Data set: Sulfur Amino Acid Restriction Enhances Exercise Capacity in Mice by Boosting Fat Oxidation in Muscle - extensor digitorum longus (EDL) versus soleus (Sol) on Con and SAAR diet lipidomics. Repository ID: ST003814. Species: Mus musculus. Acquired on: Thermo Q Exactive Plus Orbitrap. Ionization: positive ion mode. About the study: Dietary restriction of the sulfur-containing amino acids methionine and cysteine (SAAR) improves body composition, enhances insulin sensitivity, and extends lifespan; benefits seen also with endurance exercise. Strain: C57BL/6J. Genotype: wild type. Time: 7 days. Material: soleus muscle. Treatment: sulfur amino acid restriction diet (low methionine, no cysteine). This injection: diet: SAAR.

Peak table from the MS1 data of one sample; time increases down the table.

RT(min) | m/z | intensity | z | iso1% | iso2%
9.52 | 595.376 | 1.2e6 | 1 | 36 | -
9.52 | 315.252 | 1.1e6 | 1 | 19 | -
9.52 | 307.203 | 1.0e6 | 1 | 20 | -
9.52 | 347.258 | 9.0e5 | 1 | 23 | -
9.52 | 679.418 | 8.7e5 | 1 | 46 | -
9.52 | 493.425 | 4.8e5 | - | - | -
9.52 | 337.234 | 4.7e5 | - | - | -
9.52 | 331.164 | 3.8e5 | - | - | -
9.52 | 310.282 | 3.5e5 | - | - | -
9.54 | 870.548 | 1.9e6 | 1 | 49 | 12
9.54 | 408.368 | 1.3e6 | - | - | -
9.54 | 376.318 | 8.7e5 | - | - | -
9.54 | 892.531 | 8.0e5 | 1 | 49 | -
9.54 | 391.341 | 7.9e5 | - | - | -
9.54 | 475.376 | 7.5e5 | 1 | 34 | -
9.54 | 659.481 | 7.4e5 | 2 | 58 | -
9.54 | 930.570 | 7.3e5 | 1 | 53 | -
9.54 | 806.505 | 7.3e5 | 1 | 47 | -
9.54 | 413.323 | 6.9e5 | - | - | -
9.54 | 278.245 | 6.7e5 | - | - | -
9.54 | 354.336 | 6.4e5 | - | - | -
9.54 | 852.538 | 5.6e5 | 1 | 58 | -
9.54 | 336.326 | 5.5e5 | - | - | -
9.54 | 325.156 | 5.5e5 | - | - | -
9.54 | 269.190 | 5.3e5 | - | - | -
9.54 | 345.180 | 5.1e5 | - | - | -
9.54 | 423.214 | 4.8e5 | - | - | -
9.54 | 349.271 | 4.1e5 | - | - | -
9.54 | 659.287 | 4.0e5 | - | - | -
9.54 | 838.124 | 3.5e5 | 1 | 38 | -
9.54 | 621.391 | 3.4e5 | - | - | -
9.54 | 538.432 | 3.4e5 | - | - | -
9.54 | 542.478 | 3.4e5 | - | - | -
9.54 | 479.409 | 3.1e5 | - | - | -
9.56 | 267.210 | 2.6e6 | 1 | 19 | -
9.56 | 503.407 | 1.0e6 | - | - | -
9.56 | 367.357 | 7.6e5 | - | - | -
9.56 | 645.389 | 6.3e5 | 1 | 42 | -
9.56 | 295.206 | 4.5e5 | - | - | -
9.56 | 267.151 | 4.3e5 | - | - | -
9.56 | 348.287 | 3.2e5 | - | - | -
9.59 | 419.349 | 1.0e6 | 1 | 22 | -
9.59 | 326.305 | 7.6e5 | 1 | 24 | -
9.59 | 554.463 | 7.2e5 | 1 | 27 | -
9.59 | 744.583 | 5.8e5 | 1 | 42 | -
9.59 | 446.347 | 4.9e5 | - | - | -
9.59 | 533.418 | 3.6e5 | - | - | -
9.59 | 811.460 | 3.4e5 | 1 | 48 | -
9.61 | 317.247 | 1.8e6 | 1 | 22 | -
9.61 | 637.468 | 6.7e5 | 2 | 68 | -
9.61 | 451.303 | 5.6e5 | - | - | -
9.61 | 404.352 | 4.3e5 | - | - | -
9.61 | 700.441 | 3.7e5 | - | - | -
9.61 | 888.523 | 3.6e5 | 1 | 54 | -
9.61 | 355.320 | 3.2e5 | - | - | -
9.63 | 481.425 | 1.2e6 | 1 | 24 | -
9.63 | 498.452 | 1.2e6 | 1 | 30 | -
9.63 | 429.321 | 7.5e5 | 1 | 25 | -
9.63 | 372.347 | 6.9e5 | - | - | -
9.63 | 335.294 | 6.7e5 | - | - | -
9.63 | 608.473 | 4.8e5 | - | - | -
9.63 | 510.392 | 3.9e5 | - | - | -
9.65 | 315.195 | 4.1e5 | - | - | -
9.65 | 540.462 | 3.8e5 | 1 | 36 | -
9.68 | 291.268 | 1.9e6 | 1 | 23 | -
9.68 | 538.387 | 1.5e6 | 1 | 27 | -
9.68 | 458.384 | 1.3e6 | 1 | 24 | -
9.68 | 435.419 | 1.0e6 | 1 | 30 | -
9.68 | 369.336 | 7.9e5 | 1 | 22 | -
9.68 | 615.455 | 6.3e5 | 2 | 77 | -
9.68 | 309.218 | 5.9e5 | - | - | -
9.68 | 297.221 | 5.7e5 | - | - | -
9.68 | 277.252 | 4.5e5 | - | - | -
9.68 | 494.405 | 4.0e5 | - | - | -
9.68 | 309.315 | 3.3e5 | - | - | -
9.68 | 463.339 | 3.1e5 | - | - | -
9.68 | 431.350 | 3.1e5 | - | - | -
9.70 | 337.213 | 2.3e6 | 1 | 24 | -
9.70 | 456.404 | 1.8e6 | 1 | 26 | -
9.70 | 323.198 | 1.2e6 | 1 | 23 | -
9.70 | 369.297 | 1.1e6 | 1 | 20 | -
9.70 | 318.242 | 8.5e5 | 1 | 22 | -
9.70 | 281.190 | 8.3e5 | 1 | 20 | -
9.70 | 475.412 | 6.8e5 | 1 | 24 | -
9.70 | 700.557 | 6.5e5 | 1 | 35 | -
9.70 | 673.420 | 5.8e5 | 1 | 52 | -
9.70 | 466.249 | 5.0e5 | - | - | -
9.70 | 359.195 | 4.8e5 | - | - | -
9.70 | 332.258 | 3.4e5 | - | - | -
9.70 | 700.455 | 3.3e5 | - | - | -
9.70 | 417.409 | 3.2e5 | - | - | -
9.72 | 347.315 | 1.1e6 | 1 | 21 | -
9.72 | 270.279 | 8.0e5 | - | - | -
9.72 | 510.436 | 6.8e5 | - | - | -
9.72 | 364.342 | 6.4e5 | - | - | -
9.72 | 315.232 | 5.6e5 | - | - | -
9.72 | 687.603 | 4.3e5 | 1 | 47 | -
9.72 | 505.423 | 3.9e5 | - | - | -
9.72 | 568.493 | 3.2e5 | - | - | -
9.75 | 353.266 | 2.6e6 | 1 | 18 | -
9.75 | 331.284 | 1.2e6 | 1 | 21 | -
9.75 | 593.442 | 6.2e5 | 2 | 66 | -
9.75 | 790.510 | 5.4e5 | 1 | 45 | -
9.77 | 281.247 | 1.6e6 | 1 | 21 | -
9.77 | 564.447 | 3.7e5 | - | - | -
9.79 | 327.229 | 1.9e6 | - | - | -
9.79 | 251.047 | 8.4e5 | - | - | -
9.79 | 433.404 | 3.3e5 | - | - | -
9.82 | 466.329 | 1.6e6 | 1 | 27 | -
9.82 | 451.414 | 8.7e5 | 1 | 26 | -
9.82 | 468.441 | 7.9e5 | 1 | 35 | -
9.82 | 304.261 | 7.2e5 | - | - | -
9.82 | 656.531 | 6.6e5 | 1 | 34 | -
9.82 | 571.429 | 5.1e5 | 2 | 52 | -
9.82 | 391.203 | 4.6e5 | - | - | -
9.82 | 679.634 | 3.8e5 | 1 | 52 | -
9.82 | 449.398 | 3.6e5 | 1 | 33 | -
9.82 | 473.396 | 3.3e5 | - | - | -
9.82 | 685.624 | 3.1e5 | 1 | 46 | -
9.84 | 699.603 | 2.0e6 | 1 | 45 | -
9.84 | 291.195 | 1.5e6 | 1 | 20 | -
9.84 | 555.242 | 7.2e5 | 1 | 35 | -
9.84 | 295.299 | 6.7e5 | 1 | 22 | -
9.86 | 482.420 | 7.8e5 | 1 | 28 | -
9.86 | 721.585 | 6.7e5 | 1 | 44 | -
9.86 | 293.283 | 5.9e5 | - | - | -
9.86 | 347.294 | 5.5e5 | - | - | -
9.89 | 368.424 | 2.9e6 | 1 | 27 | -
9.89 | 466.410 | 7.3e5 | - | - | -
9.89 | 258.229 | 3.2e5 | - | - | -
9.91 | 489.391 | 3.3e5 | - | - | -
9.93 | 325.271 | 8.0e5 | 1 | 18 | -
9.93 | 612.504 | 6.8e5 | 1 | 28 | -
9.93 | 251.236 | 5.3e5 | - | - | -
9.93 | 303.289 | 5.0e5 | - | - | -
9.93 | 549.416 | 4.3e5 | 2 | 51 | -
9.93 | 480.440 | 3.6e5 | - | - | -
9.93 | 291.229 | 3.6e5 | - | - | -
9.93 | 403.354 | 3.1e5 | - | - | -
9.96 | 381.372 | 2.1e6 | 1 | 27 | -
9.96 | 790.558 | 6.0e5 | 1 | 48 | -
9.96 | 550.519 | 4.2e5 | 1 | 38 | -
9.96 | 554.514 | 3.2e5 | 1 | 45 | -
9.98 | 484.435 | 1.4e6 | 1 | 29 | -
9.98 | 806.553 | 5.9e5 | 1 | 56 | -
9.98 | 826.759 | 5.4e5 | 1 | 54 | -
9.98 | 527.402 | 3.5e5 | 2 | 63 | -
9.98 | 780.080 | 3.1e5 | - | - | -
10.00 | 365.341 | 2.2e6 | 1 | 23 | -
10.00 | 754.738 | 1.9e6 | 1 | 50 | 15
10.00 | 782.771 | 1.6e6 | 1 | 55 | 17
10.00 | 257.226 | 1.6e6 | - | - | -
10.00 | 357.299 | 1.5e6 | 1 | 20 | -
10.00 | 379.281 | 9.8e5 | 1 | 21 | -
10.00 | 339.289 | 9.6e5 | 1 | 21 | -
10.00 | 763.702 | 7.1e5 | 1 | 50 | -
10.00 | 726.707 | 6.9e5 | 1 | 47 | -
10.00 | 840.775 | 4.6e5 | 1 | 61 | -
10.00 | 347.195 | 4.5e5 | - | - | -
10.00 | 798.764 | 4.1e5 | 1 | 53 | -
10.00 | 284.294 | 4.1e5 | - | - | -
10.00 | 645.628 | 3.5e5 | 1 | 59 | -
10.00 | 770.733 | 3.5e5 | 1 | 62 | -
10.03 | 625.586 | 1.1e6 | 1 | 48 | -
10.03 | 777.718 | 9.5e5 | 1 | 50 | -
10.03 | 663.639 | 4.6e5 | - | - | -
10.03 | 647.569 | 4.6e5 | 1 | 47 | -
10.05 | 283.205 | 1.1e6 | 1 | 20 | -
10.05 | 854.553 | 5.1e5 | 1 | 60 | -
10.05 | 791.732 | 4.7e5 | 1 | 32 | -
10.05 | 297.221 | 4.7e5 | - | - | -
10.05 | 422.383 | 4.7e5 | - | - | -
10.05 | 405.356 | 3.5e5 | - | - | -
10.05 | 664.642 | 3.2e5 | - | - | -
10.07 | 783.671 | 2.5e6 | 1 | 58 | 16
10.07 | 818.733 | 1.9e6 | 1 | 67 | 18
10.07 | 797.686 | 1.7e6 | 1 | 60 | 17
10.07 | 846.728 | 1.3e6 | 1 | 57 | -
10.07 | 568.477 | 6.9e5 | 1 | 40 | -
10.07 | 701.029 | 5.8e5 | 1 | 48 | -
10.07 | 992.744 | 4.2e5 | 1 | 50 | -
10.07 | 834.729 | 4.1e5 | 1 | 56 | -
10.07 | 811.701 | 3.9e5 | 1 | 58 | -
10.07 | 339.268 | 3.6e5 | - | - | -
10.07 | 874.759 | 3.6e5 | 1 | 63 | -
10.07 | 273.257 | 3.4e5 | - | - | -
10.07 | 665.574 | 3.2e5 | - | - | -
10.07 | 349.236 | 3.2e5 | - | - | -
10.07 | 505.389 | 3.1e5 | - | - | -
10.07 | 375.361 | 3.0e5 | - | - | -
10.10 | 384.325 | 2.0e6 | 1 | 28 | -
10.10 | 790.701 | 1.8e6 | 1 | 56 | 16
10.10 | 319.262 | 1.7e6 | 1 | 23 | -
10.10 | 739.573 | 1.4e6 | 1 | 49 | -
10.10 | 860.743 | 1.2e6 | 1 | 52 | -
10.10 | 349.309 | 8.3e5 | 1 | 31 | -
10.10 | 732.660 | 7.8e5 | 1 | 42 | -
10.10 | 760.691 | 6.5e5 | 1 | 59 | 22
10.10 | 327.289 | 5.4e5 | - | - | -
10.10 | 379.392 | 4.9e5 | - | - | -
